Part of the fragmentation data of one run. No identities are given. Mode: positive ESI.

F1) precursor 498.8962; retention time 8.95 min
BEGIN PEAKS
158.966 <1.00>
201.160 <0.54>
208.989 <0.42>
222.122 <0.50>
229.145 <0.51>
283.258 <0.55>
371.168 <0.44>
382.285 <0.42>
456.339 <0.48>
479.325 <0.42>
END PEAKS

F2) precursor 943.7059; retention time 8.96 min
BEGIN PEAKS
129.986 <0.15>
135.007 <0.15>
158.959 <0.20>
226.951 <0.38>
362.918 <0.23>
371.179 <0.17>
701.433 <0.20>
719.479 <0.22>
831.603 <0.23>
943.715 <1.00>
END PEAKS

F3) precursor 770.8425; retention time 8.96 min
BEGIN PEAKS
129.988 <0.20>
158.963 <0.51>
197.985 <0.21>
226.950 <1.00>
270.990 <0.19>
362.921 <0.19>
371.187 <0.20>
413.277 <0.23>
413.925 <0.19>
767.519 <0.22>
END PEAKS

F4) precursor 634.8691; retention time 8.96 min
BEGIN PEAKS
102.055 <0.23>
158.965 <1.00>
226.954 <0.73>
240.956 <0.27>
282.278 <0.23>
283.261 <0.28>
310.311 <0.23>
312.295 <0.24>
632.453 <0.33>
633.364 <0.23>
END PEAKS

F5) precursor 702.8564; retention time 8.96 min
BEGIN PEAKS
122.093 <0.39>
158.966 <0.60>
189.169 <0.21>
226.953 <1.00>
343.092 <0.20>
355.966 <0.20>
362.933 <0.29>
512.401 <0.20>
663.553 <0.20>
669.446 <0.24>
END PEAKS

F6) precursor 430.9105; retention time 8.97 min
BEGIN PEAKS
125.095 <0.30>
126.974 <0.30>
158.968 <0.55>
290.174 <0.37>
295.121 <0.34>
311.294 <1.00>
312.297 <0.76>
313.302 <0.30>
429.212 <0.32>
429.326 <0.36>
END PEAKS

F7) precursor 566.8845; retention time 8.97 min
BEGIN PEAKS
158.965 <1.00>
218.918 <0.28>
226.951 <0.75>
229.100 <0.28>
490.237 <0.28>
495.233 <0.31>
502.229 <0.28>
563.382 <0.50>
563.516 <0.39>
564.383 <0.59>
END PEAKS

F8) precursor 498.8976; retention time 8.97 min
BEGIN PEAKS
127.079 <0.45>
129.993 <0.39>
153.049 <0.37>
158.962 <1.00>
159.966 <0.37>
226.954 <0.70>
257.113 <0.35>
276.959 <0.52>
296.154 <0.40>
386.355 <0.39>
END PEAKS

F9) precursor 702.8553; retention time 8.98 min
BEGIN PEAKS
122.097 <0.29>
158.963 <0.49>
160.974 <0.16>
162.120 <0.16>
191.068 <0.20>
226.951 <1.00>
228.958 <0.15>
265.970 <0.15>
669.437 <0.15>
700.447 <0.16>
END PEAKS

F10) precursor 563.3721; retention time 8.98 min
BEGIN PEAKS
129.983 <0.31>
158.965 <0.81>
226.952 <0.47>
282.282 <0.37>
434.888 <0.31>
560.398 <0.36>
560.497 <0.36>
561.386 <1.00>
561.397 <0.69>
561.475 <0.34>
END PEAKS

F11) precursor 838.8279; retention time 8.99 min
BEGIN PEAKS
158.966 <0.20>
176.142 <0.19>
212.175 <0.21>
226.952 <1.00>
259.912 <0.19>
265.965 <0.25>
294.933 <0.20>
362.927 <0.61>
405.858 <0.20>
567.923 <0.19>
END PEAKS

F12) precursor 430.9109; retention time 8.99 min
BEGIN PEAKS
154.025 <0.31>
158.966 <0.48>
226.953 <0.61>
262.199 <0.27>
282.715 <0.29>
286.146 <0.27>
299.241 <0.27>
311.294 <1.00>
312.296 <0.59>
429.311 <0.49>
END PEAKS

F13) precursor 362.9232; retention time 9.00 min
BEGIN PEAKS
158.155 <0.48>
158.965 <1.00>
186.131 <0.43>
268.303 <0.44>
274.322 <0.53>
284.297 <0.63>
305.129 <0.41>
342.214 <0.49>
360.107 <0.48>
361.156 <0.43>
END PEAKS

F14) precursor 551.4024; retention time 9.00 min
BEGIN PEAKS
96.922 <0.58>
218.994 <0.70>
226.013 <0.53>
241.753 <0.74>
258.071 <0.53>
298.345 <1.00>
299.349 <0.55>
307.278 <0.56>
506.264 <0.53>
548.665 <0.53>
END PEAKS

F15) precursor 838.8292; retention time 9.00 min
BEGIN PEAKS
112.114 <0.10>
158.965 <0.23>
226.952 <1.00>
362.920 <0.14>
368.866 <0.11>
430.921 <0.21>
447.920 <0.11>
504.899 <0.11>
575.531 <0.11>
715.166 <0.12>
END PEAKS

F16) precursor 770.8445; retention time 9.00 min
BEGIN PEAKS
123.048 <0.13>
147.117 <0.13>
158.967 <0.39>
188.146 <0.13>
226.954 <1.00>
226.989 <0.12>
227.963 <0.15>
238.951 <0.14>
294.935 <0.12>
358.146 <0.14>
END PEAKS

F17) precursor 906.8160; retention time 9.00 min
BEGIN PEAKS
158.964 <0.26>
216.917 <0.20>
226.951 <1.00>
283.270 <0.20>
294.935 <0.16>
311.305 <0.15>
352.272 <0.12>
362.928 <0.23>
430.913 <0.20>
566.889 <0.20>
END PEAKS

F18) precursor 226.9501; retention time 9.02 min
BEGIN PEAKS
140.044 <0.42>
153.057 <0.37>
156.053 <0.40>
159.106 <0.40>
167.084 <0.43>
170.090 <0.38>
183.094 <1.00>
195.109 <0.47>
209.103 <0.47>
210.113 <0.43>
END PEAKS

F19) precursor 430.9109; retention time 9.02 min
BEGIN PEAKS
129.127 <0.36>
146.122 <0.32>
158.965 <0.58>
271.046 <0.27>
303.228 <0.38>
311.295 <1.00>
312.721 <0.30>
334.268 <0.35>
428.310 <0.28>
429.322 <0.60>
END PEAKS

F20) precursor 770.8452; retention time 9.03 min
BEGIN PEAKS
158.964 <0.35>
226.953 <1.00>
286.750 <0.12>
289.101 <0.16>
356.007 <0.12>
362.933 <0.30>
436.238 <0.13>
485.344 <0.12>
488.797 <0.14>
503.118 <0.12>
END PEAKS

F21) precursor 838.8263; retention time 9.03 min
BEGIN PEAKS
133.985 <0.10>
158.963 <0.32>
159.968 <0.09>
226.953 <1.00>
277.235 <0.10>
294.930 <0.09>
347.181 <0.09>
362.925 <0.18>
430.923 <0.10>
557.133 <0.09>
END PEAKS

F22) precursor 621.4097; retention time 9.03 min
BEGIN PEAKS
158.964 <0.94>
226.953 <0.92>
240.967 <0.86>
315.062 <0.95>
316.067 <0.82>
333.074 <0.73>
521.230 <0.74>
523.227 <0.74>
619.393 <0.73>
619.446 <1.00>
END PEAKS

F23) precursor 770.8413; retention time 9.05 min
BEGIN PEAKS
156.088 <0.10>
158.966 <0.63>
226.955 <1.00>
304.981 <0.13>
350.002 <0.10>
362.920 <0.17>
430.907 <0.12>
529.134 <0.10>
544.842 <0.10>
565.158 <0.10>
END PEAKS

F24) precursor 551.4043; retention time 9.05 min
BEGIN PEAKS
226.947 <0.80>
276.057 <0.52>
298.346 <0.45>
311.305 <0.51>
314.191 <0.50>
365.664 <0.50>
369.199 <0.63>
494.061 <0.47>
548.612 <0.48>
551.409 <1.00>
END PEAKS

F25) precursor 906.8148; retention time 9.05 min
BEGIN PEAKS
158.963 <0.38>
159.974 <0.10>
226.954 <1.00>
283.268 <0.12>
294.944 <0.13>
362.928 <0.33>
430.919 <0.23>
538.394 <0.18>
634.877 <0.10>
860.578 <0.10>
END PEAKS

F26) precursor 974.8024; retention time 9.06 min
BEGIN PEAKS
158.970 <0.14>
226.956 <1.00>
227.954 <0.16>
243.093 <0.13>
320.873 <0.12>
324.118 <0.15>
362.931 <0.26>
363.934 <0.16>
367.199 <0.14>
430.912 <0.39>
END PEAKS

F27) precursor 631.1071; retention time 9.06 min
BEGIN PEAKS
111.046 <0.17>
158.966 <0.80>
226.953 <1.00>
227.953 <0.20>
252.134 <0.19>
265.103 <0.15>
345.060 <0.15>
430.922 <0.15>
628.087 <0.20>
629.450 <0.27>
END PEAKS

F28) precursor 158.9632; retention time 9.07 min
BEGIN PEAKS
105.043 <0.58>
111.018 <0.48>
115.058 <0.31>
116.128 <0.43>
131.073 <0.60>
132.082 <0.49>
133.076 <0.51>
142.066 <0.63>
145.079 <1.00>
146.087 <0.57>
END PEAKS

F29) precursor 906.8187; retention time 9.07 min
BEGIN PEAKS
126.864 <0.14>
129.986 <0.17>
158.965 <0.48>
226.952 <1.00>
359.036 <0.18>
362.926 <0.46>
430.917 <0.34>
495.862 <0.14>
537.386 <0.20>
545.845 <0.15>
END PEAKS

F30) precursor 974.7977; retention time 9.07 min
BEGIN PEAKS
154.978 <0.10>
158.963 <0.14>
226.953 <1.00>
281.052 <0.10>
294.936 <0.17>
362.928 <0.28>
427.914 <0.10>
430.906 <0.31>
634.912 <0.10>
844.085 <0.10>
END PEAKS

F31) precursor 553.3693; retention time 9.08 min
BEGIN PEAKS
199.129 <0.48>
213.007 <0.55>
226.951 <0.50>
313.185 <1.00>
369.205 <0.59>
436.978 <0.50>
550.635 <0.83>
551.355 <0.51>
551.412 <0.68>
551.633 <0.65>
END PEAKS

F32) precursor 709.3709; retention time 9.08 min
BEGIN PEAKS
124.892 <0.41>
158.964 <1.00>
209.081 <0.38>
216.932 <0.38>
226.951 <0.98>
243.947 <0.59>
265.965 <0.51>
371.165 <0.64>
706.714 <0.39>
709.379 <0.46>
END PEAKS

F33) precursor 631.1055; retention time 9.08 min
BEGIN PEAKS
141.172 <0.17>
158.969 <0.54>
226.954 <1.00>
255.075 <0.17>
259.901 <0.14>
342.844 <0.14>
349.257 <0.16>
476.193 <0.14>
599.357 <0.21>
629.308 <0.14>
END PEAKS

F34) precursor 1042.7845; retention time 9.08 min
BEGIN PEAKS
158.966 <0.27>
226.954 <1.00>
242.929 <0.23>
294.945 <0.27>
362.919 <0.36>
430.925 <0.37>
431.933 <0.29>
498.902 <0.22>
566.888 <0.19>
1038.761 <0.18>
END PEAKS

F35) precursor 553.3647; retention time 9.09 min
BEGIN PEAKS
158.964 <0.54>
162.943 <0.39>
215.092 <0.28>
239.071 <0.30>
298.352 <0.30>
550.326 <0.43>
550.627 <1.00>
551.305 <0.31>
551.410 <0.38>
551.624 <0.44>
END PEAKS

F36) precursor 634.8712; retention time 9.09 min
BEGIN PEAKS
158.961 <0.82>
168.959 <0.16>
226.952 <1.00>
252.917 <0.11>
283.276 <0.16>
310.316 <0.15>
311.296 <0.14>
311.301 <0.24>
537.403 <0.29>
563.378 <0.11>
END PEAKS

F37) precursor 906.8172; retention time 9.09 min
BEGIN PEAKS
158.965 <0.38>
226.951 <1.00>
266.994 <0.13>
283.265 <0.24>
294.940 <0.25>
311.936 <0.15>
362.930 <0.60>
430.917 <0.27>
469.941 <0.15>
498.902 <0.18>
END PEAKS

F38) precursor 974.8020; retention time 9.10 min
BEGIN PEAKS
128.955 <0.11>
158.965 <0.13>
226.951 <1.00>
362.931 <0.47>
420.883 <0.11>
430.917 <0.31>
498.907 <0.26>
524.855 <0.12>
563.132 <0.11>
701.110 <0.14>
END PEAKS

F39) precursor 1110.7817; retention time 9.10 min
BEGIN PEAKS
200.229 <0.11>
226.952 <1.00>
320.868 <0.11>
349.111 <0.11>
362.928 <0.23>
430.914 <0.25>
430.957 <0.11>
498.896 <0.21>
508.137 <0.11>
634.871 <0.13>
END PEAKS

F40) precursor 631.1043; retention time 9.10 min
BEGIN PEAKS
147.960 <0.18>
158.966 <0.72>
226.851 <0.19>
226.951 <1.00>
286.183 <0.19>
295.904 <0.22>
357.047 <0.21>
441.227 <0.24>
628.493 <0.19>
629.092 <0.19>
END PEAKS

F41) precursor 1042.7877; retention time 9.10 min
BEGIN PEAKS
158.963 <0.50>
216.009 <0.15>
226.952 <1.00>
227.960 <0.15>
294.941 <0.29>
362.931 <0.80>
404.879 <0.15>
430.916 <0.32>
498.906 <0.31>
537.382 <0.19>
END PEAKS

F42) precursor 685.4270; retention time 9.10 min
BEGIN PEAKS
161.194 <0.29>
182.051 <0.33>
198.024 <0.29>
226.952 <0.75>
344.138 <0.28>
354.900 <0.26>
357.145 <0.26>
586.474 <0.27>
586.802 <0.25>
685.430 <1.00>
END PEAKS

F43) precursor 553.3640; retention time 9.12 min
BEGIN PEAKS
156.949 <0.34>
216.926 <0.30>
226.954 <0.45>
298.347 <0.32>
313.181 <0.54>
371.163 <0.30>
549.971 <0.31>
550.625 <1.00>
551.410 <0.47>
551.635 <0.58>
END PEAKS

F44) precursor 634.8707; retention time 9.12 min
BEGIN PEAKS
119.059 <0.10>
123.090 <0.12>
158.964 <0.40>
226.951 <1.00>
231.022 <0.11>
265.958 <0.10>
311.244 <0.11>
311.296 <0.13>
537.374 <0.09>
593.881 <0.10>
END PEAKS

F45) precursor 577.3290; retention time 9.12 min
BEGIN PEAKS
186.951 <0.27>
222.944 <0.41>
240.957 <1.00>
241.956 <0.67>
242.962 <0.57>
243.961 <0.31>
371.166 <0.27>
409.142 <0.59>
459.302 <0.31>
577.332 <0.40>
END PEAKS

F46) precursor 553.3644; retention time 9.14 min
BEGIN PEAKS
243.943 <0.22>
289.909 <0.25>
312.304 <0.22>
486.317 <0.25>
518.355 <0.27>
527.970 <0.25>
528.308 <0.26>
550.633 <0.30>
551.362 <0.23>
551.646 <1.00>
END PEAKS

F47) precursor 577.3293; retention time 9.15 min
BEGIN PEAKS
168.802 <0.19>
168.939 <0.49>
186.947 <0.17>
226.946 <0.24>
240.960 <1.00>
242.955 <0.30>
410.151 <0.21>
557.312 <0.18>
575.415 <0.25>
577.328 <0.22>
END PEAKS

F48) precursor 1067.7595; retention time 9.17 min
BEGIN PEAKS
108.950 <0.08>
158.965 <0.08>
226.956 <0.17>
537.398 <0.31>
551.407 <0.26>
553.371 <1.00>
553.469 <0.08>
554.370 <0.39>
555.366 <0.19>
556.367 <0.10>
END PEAKS

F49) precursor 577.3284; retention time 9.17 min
BEGIN PEAKS
96.947 <0.31>
119.080 <0.29>
150.929 <0.35>
158.965 <0.28>
168.940 <0.46>
240.968 <1.00>
242.961 <0.40>
243.958 <0.30>
409.143 <0.63>
557.949 <0.28>
END PEAKS

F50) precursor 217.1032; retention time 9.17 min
BEGIN PEAKS
207.879 <1.00>
END PEAKS

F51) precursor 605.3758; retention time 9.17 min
BEGIN PEAKS
265.971 <0.30>
299.055 <0.28>
396.791 <0.24>
439.327 <0.27>
537.303 <0.34>
537.392 <1.00>
538.398 <0.65>
539.394 <0.33>
557.301 <0.31>
603.454 <0.25>
END PEAKS

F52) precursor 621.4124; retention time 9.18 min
BEGIN PEAKS
168.941 <0.32>
170.937 <0.29>
224.947 <0.25>
240.959 <1.00>
242.958 <0.83>
409.141 <0.56>
577.337 <0.44>
578.342 <0.29>
579.329 <0.62>
621.411 <0.52>
END PEAKS

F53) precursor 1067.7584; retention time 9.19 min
BEGIN PEAKS
226.967 <0.12>
313.183 <0.16>
364.940 <0.13>
453.837 <0.12>
537.393 <0.29>
551.417 <0.25>
552.416 <0.22>
553.371 <1.00>
554.381 <0.38>
555.370 <0.12>
END PEAKS

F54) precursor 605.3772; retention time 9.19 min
BEGIN PEAKS
200.955 <0.37>
225.039 <0.31>
226.948 <0.47>
247.916 <0.31>
537.390 <0.93>
538.398 <1.00>
539.388 <0.32>
557.296 <0.35>
557.639 <0.35>
601.990 <0.31>
END PEAKS

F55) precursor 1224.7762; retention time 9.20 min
BEGIN PEAKS
226.952 <0.19>
240.957 <0.16>
409.153 <0.20>
577.340 <1.00>
578.338 <0.35>
579.335 <0.61>
580.337 <0.35>
709.375 <0.22>
710.372 <0.22>
711.390 <0.19>
END PEAKS

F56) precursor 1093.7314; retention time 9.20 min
BEGIN PEAKS
240.961 <0.19>
242.956 <0.23>
409.145 <0.50>
410.147 <0.19>
411.147 <0.16>
577.332 <1.00>
578.338 <0.53>
579.333 <0.91>
580.340 <0.43>
581.349 <0.20>
END PEAKS

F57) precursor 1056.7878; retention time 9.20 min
BEGIN PEAKS
537.395 <0.90>
538.400 <1.00>
539.397 <0.49>
540.395 <0.21>
END PEAKS

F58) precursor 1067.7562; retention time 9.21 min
BEGIN PEAKS
106.961 <0.07>
313.184 <0.06>
314.183 <0.07>
315.172 <0.07>
356.833 <0.06>
447.037 <0.09>
553.374 <1.00>
554.167 <0.10>
554.367 <0.39>
555.379 <0.14>
END PEAKS

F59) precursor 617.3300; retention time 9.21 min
BEGIN PEAKS
168.939 <0.28>
204.977 <0.29>
222.953 <0.44>
240.960 <1.00>
242.951 <0.58>
329.107 <0.47>
409.150 <0.40>
410.151 <0.27>
411.151 <0.34>
577.337 <0.58>
END PEAKS

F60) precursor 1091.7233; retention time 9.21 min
BEGIN PEAKS
226.951 <0.24>
240.960 <0.29>
242.967 <0.30>
409.150 <0.41>
411.144 <0.42>
577.338 <1.00>
578.332 <0.28>
579.337 <0.84>
580.345 <0.31>
581.325 <0.19>
END PEAKS

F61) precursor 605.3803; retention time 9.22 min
BEGIN PEAKS
175.141 <0.15>
197.982 <0.21>
221.082 <0.14>
329.113 <0.16>
369.218 <0.19>
537.397 <1.00>
538.406 <0.15>
539.414 <0.14>
568.630 <0.16>
590.642 <0.16>
END PEAKS

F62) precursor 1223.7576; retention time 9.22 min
BEGIN PEAKS
226.957 <0.24>
242.920 <0.24>
411.144 <0.42>
577.333 <1.00>
578.338 <0.43>
579.330 <1.00>
580.326 <0.22>
709.388 <0.39>
710.380 <0.47>
711.373 <0.28>
END PEAKS

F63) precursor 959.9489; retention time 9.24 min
BEGIN PEAKS
127.988 <0.39>
147.071 <0.51>
158.965 <0.51>
197.929 <0.52>
226.950 <0.39>
260.986 <0.46>
422.869 <0.43>
537.397 <1.00>
537.451 <0.41>
538.425 <0.41>
END PEAKS

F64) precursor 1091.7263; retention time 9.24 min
BEGIN PEAKS
240.957 <0.93>
362.931 <0.27>
409.149 <0.53>
411.147 <0.32>
418.871 <0.25>
537.407 <0.27>
538.379 <0.29>
577.335 <1.00>
578.340 <0.83>
579.331 <1.00>
END PEAKS

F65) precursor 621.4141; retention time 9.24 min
BEGIN PEAKS
168.945 <0.31>
222.951 <0.38>
226.950 <0.31>
240.961 <0.40>
242.958 <0.70>
409.140 <0.33>
554.715 <0.31>
578.333 <0.38>
619.444 <0.32>
621.421 <1.00>
END PEAKS

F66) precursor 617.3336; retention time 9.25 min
BEGIN PEAKS
162.932 <0.51>
180.946 <0.36>
230.995 <0.34>
240.959 <1.00>
241.961 <0.59>
242.959 <0.52>
301.165 <0.37>
409.144 <0.38>
577.339 <0.89>
579.317 <0.62>
END PEAKS

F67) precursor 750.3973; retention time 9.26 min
BEGIN PEAKS
158.960 <0.20>
331.150 <0.24>
441.284 <0.23>
449.245 <0.26>
695.356 <0.21>
709.380 <1.00>
710.386 <0.77>
711.371 <0.60>
712.390 <0.47>
713.394 <0.21>
END PEAKS

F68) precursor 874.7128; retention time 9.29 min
BEGIN PEAKS
95.050 <0.23>
268.842 <0.30>
449.836 <0.27>
497.433 <0.24>
537.394 <1.00>
538.397 <0.75>
539.392 <0.25>
548.746 <0.34>
766.538 <0.27>
872.633 <0.26>
END PEAKS

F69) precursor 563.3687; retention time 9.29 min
BEGIN PEAKS
151.078 <1.00>
154.090 <0.81>
212.842 <0.77>
236.938 <0.72>
244.867 <0.74>
259.013 <0.77>
271.203 <0.87>
360.248 <0.91>
513.271 <0.72>
560.360 <0.83>
END PEAKS

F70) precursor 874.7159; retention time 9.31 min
BEGIN PEAKS
214.973 <0.18>
357.093 <0.17>
537.400 <1.00>
537.461 <0.23>
538.392 <0.19>
539.396 <0.23>
612.038 <0.20>
685.563 <0.22>
815.176 <0.19>
871.575 <0.22>
END PEAKS

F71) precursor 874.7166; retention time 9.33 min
BEGIN PEAKS
108.948 <0.29>
177.056 <0.29>
242.931 <0.27>
289.052 <0.26>
369.203 <0.23>
537.400 <1.00>
538.394 <0.58>
539.386 <0.23>
554.785 <0.24>
614.744 <0.22>
END PEAKS

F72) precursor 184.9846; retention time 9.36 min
BEGIN PEAKS
96.942 <0.34>
97.970 <0.42>
98.962 <0.55>
114.951 <0.35>
118.970 <0.32>
126.965 <1.00>
128.962 <0.74>
130.945 <0.28>
131.954 <0.28>
148.957 <0.32>
END PEAKS

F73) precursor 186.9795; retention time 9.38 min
BEGIN PEAKS
98.962 <1.00>
115.967 <0.40>
116.953 <0.42>
116.971 <0.56>
118.967 <0.42>
121.965 <0.43>
124.957 <0.39>
128.942 <0.44>
128.971 <0.70>
160.911 <0.38>
END PEAKS

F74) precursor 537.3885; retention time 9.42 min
BEGIN PEAKS
210.112 <0.87>
214.927 <0.78>
222.944 <0.85>
294.816 <0.91>
319.963 <1.00>
371.198 <0.74>
373.813 <0.74>
432.160 <0.75>
461.749 <0.75>
464.297 <0.84>
END PEAKS

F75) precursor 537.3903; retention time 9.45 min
BEGIN PEAKS
195.885 <0.46>
335.769 <0.59>
337.829 <0.44>
376.041 <0.44>
382.312 <0.47>
386.198 <0.48>
405.749 <0.59>
432.815 <0.46>
500.348 <0.61>
537.395 <1.00>
END PEAKS

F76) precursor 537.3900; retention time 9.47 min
BEGIN PEAKS
208.112 <0.74>
224.090 <0.80>
328.251 <0.70>
332.077 <1.00>
386.464 <0.69>
418.305 <0.62>
422.267 <0.69>
444.234 <0.84>
461.292 <0.66>
522.383 <0.64>
END PEAKS

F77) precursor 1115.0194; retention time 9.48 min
BEGIN PEAKS
102.922 <0.16>
112.086 <0.20>
148.975 <0.15>
150.993 <0.14>
194.036 <1.00>
196.034 <0.20>
197.034 <0.27>
202.021 <0.15>
499.921 <0.19>
969.206 <0.14>
END PEAKS

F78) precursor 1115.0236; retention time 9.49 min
BEGIN PEAKS
152.950 <0.06>
178.032 <0.06>
194.009 <0.06>
194.036 <1.00>
195.048 <0.08>
196.035 <0.39>
197.037 <0.07>
858.072 <0.11>
892.802 <0.07>
938.961 <0.08>
END PEAKS

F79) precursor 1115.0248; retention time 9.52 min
BEGIN PEAKS
126.873 <0.05>
153.990 <0.06>
190.005 <0.05>
192.021 <0.09>
194.036 <1.00>
195.039 <0.15>
195.064 <0.05>
196.033 <0.33>
204.035 <0.06>
226.013 <0.06>
END PEAKS

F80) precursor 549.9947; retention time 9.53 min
BEGIN PEAKS
115.959 <1.00>
117.956 <0.62>
133.971 <0.33>
174.089 <0.32>
202.885 <0.31>
246.899 <0.32>
405.128 <0.32>
419.813 <0.32>
421.981 <0.34>
470.749 <0.40>
END PEAKS

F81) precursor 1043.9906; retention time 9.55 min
BEGIN PEAKS
122.997 <1.00>
133.982 <0.50>
143.003 <0.43>
151.010 <0.50>
197.042 <0.42>
301.083 <0.54>
339.066 <0.46>
674.616 <0.46>
866.083 <0.43>
945.174 <0.49>
END PEAKS

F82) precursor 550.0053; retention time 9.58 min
BEGIN PEAKS
115.961 <1.00>
116.968 <0.57>
133.972 <0.63>
258.772 <0.57>
431.238 <0.53>
449.945 <0.57>
453.932 <0.59>
483.149 <0.70>
500.228 <0.57>
545.970 <0.56>
END PEAKS

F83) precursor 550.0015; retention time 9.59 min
BEGIN PEAKS
115.960 <1.00>
133.980 <0.50>
164.994 <0.55>
171.033 <0.55>
229.919 <0.49>
305.244 <0.48>
356.281 <0.51>
387.807 <0.50>
425.201 <0.49>
432.777 <0.64>
END PEAKS

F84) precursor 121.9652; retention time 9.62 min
BEGIN PEAKS
106.069 <1.00>
107.074 <0.98>
END PEAKS

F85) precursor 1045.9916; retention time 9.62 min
BEGIN PEAKS
104.127 <0.56>
120.986 <0.60>
122.996 <0.98>
124.998 <1.00>
126.998 <0.51>
138.991 <0.42>
151.007 <0.45>
831.463 <0.42>
922.821 <0.42>
923.014 <0.38>
END PEAKS

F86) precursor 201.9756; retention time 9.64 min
BEGIN PEAKS
96.938 <0.42>
101.965 <1.00>
113.963 <0.40>
128.956 <0.93>
130.968 <0.79>
131.972 <0.46>
132.945 <0.36>
146.960 <0.40>
163.917 <0.46>
168.918 <0.35>
END PEAKS

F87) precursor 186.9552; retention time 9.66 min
BEGIN PEAKS
100.932 <1.00>
103.954 <0.40>
118.946 <0.61>
119.977 <0.41>
130.010 <0.46>
132.902 <0.45>
149.115 <0.39>
155.062 <0.53>
160.908 <0.40>
174.108 <0.47>
END PEAKS

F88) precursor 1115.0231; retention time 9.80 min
BEGIN PEAKS
164.978 <0.07>
176.025 <0.15>
194.036 <1.00>
196.033 <0.36>
198.044 <0.07>
199.993 <0.08>
204.032 <0.09>
311.940 <0.09>
537.733 <0.08>
825.505 <0.08>
END PEAKS

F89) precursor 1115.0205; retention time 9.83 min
BEGIN PEAKS
121.087 <0.11>
143.938 <0.11>
163.011 <0.11>
193.984 <0.21>
194.038 <1.00>
196.035 <0.40>
196.102 <0.12>
206.033 <0.11>
213.993 <0.15>
927.810 <0.14>
END PEAKS

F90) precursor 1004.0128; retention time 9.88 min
BEGIN PEAKS
677.954 <0.53>
684.484 <0.38>
722.649 <0.38>
733.632 <0.36>
824.487 <0.40>
862.549 <0.40>
943.925 <0.44>
943.981 <1.00>
944.993 <0.59>
949.663 <0.38>
END PEAKS

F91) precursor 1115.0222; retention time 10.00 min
BEGIN PEAKS
133.991 <0.30>
193.995 <0.25>
194.033 <1.00>
195.044 <0.29>
196.033 <0.64>
198.110 <0.31>
856.510 <0.26>
876.823 <0.27>
893.873 <0.28>
946.201 <0.44>
END PEAKS

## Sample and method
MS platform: maXis
Method: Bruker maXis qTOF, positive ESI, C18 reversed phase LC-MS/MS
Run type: standard
Material: natural product library compound MLS000863638
Project: NIH Natural Products Library
MassIVE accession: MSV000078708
